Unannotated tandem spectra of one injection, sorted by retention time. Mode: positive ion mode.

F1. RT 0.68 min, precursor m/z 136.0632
strong (>30%): 124.949

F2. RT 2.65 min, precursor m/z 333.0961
strong (>30%): 293.146 241.069 229.083 214.035 211.044 200.873 171.059 142.046 130.004 120.064 119.084

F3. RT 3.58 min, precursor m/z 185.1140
strong (>30%): 119.015 113.875 110.105 107.080 95.031 95.025 95.019 95.013
medium (5-30%): 95.038

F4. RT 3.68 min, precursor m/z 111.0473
strong (>30%): 99.605

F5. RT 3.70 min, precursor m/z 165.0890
strong (>30%): 115.051 110.993 106.077 103.057 97.995 97.989 97.982 97.976
medium (5-30%): 108.988 98.008 98.001

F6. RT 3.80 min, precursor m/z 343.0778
strong (>30%): 313.013 280.870 274.099 262.120 261.021 257.105 242.887 234.119 214.026 212.042 195.011 184.134 176.071 157.086 139.146 139.124 138.952 124.070 115.098

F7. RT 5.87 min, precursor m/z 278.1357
strong (>30%): 203.148 181.986 180.003 146.978 143.077 130.077 118.088 117.895 116.959 114.092 100.934 100.928 100.921
medium (5-30%): 274.909 206.922 101.996

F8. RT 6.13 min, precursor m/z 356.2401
strong (>30%): 354.030 304.088 285.187 275.004 258.064 226.256 209.185 176.055 153.147 122.097
medium (5-30%): 97.104

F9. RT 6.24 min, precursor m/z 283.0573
strong (>30%): 283.056 207.041 172.074 171.084 160.069 147.093 134.032 133.012 128.920 120.043 118.946 104.072 98.997 98.991 98.985

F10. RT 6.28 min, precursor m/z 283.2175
strong (>30%): 243.026 240.055 233.293 229.025 212.014 184.048 168.057 144.059 120.991 115.078 107.087

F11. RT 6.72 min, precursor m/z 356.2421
strong (>30%): 156.069 144.082 130.091
medium (5-30%): 201.098 198.021

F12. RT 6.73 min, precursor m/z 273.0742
strong (>30%): 258.043 257.941 240.055 230.065 202.054 191.076 189.097 187.189 185.239 184.057 172.158 161.075 157.070 155.079 141.086 116.006 111.013 96.093 96.087 96.081 96.074

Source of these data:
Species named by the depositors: Fungi
Instrument: micrOTOF
Preparation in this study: Crude extracts of fungal pure cultures analysed by UPLC-HR-ESI-MS/MS on a micrOTOF instrument.
Sample: material: crude extract of pure culture; method: UPLC-HR-ESI-MS/MS micrOTOF; setting: root endosphere of plants, Europe
Title: Metabolomics-based chemotaxonomy of root endophytic fungi - UPLC-HR-ESI-MS/MS dataset
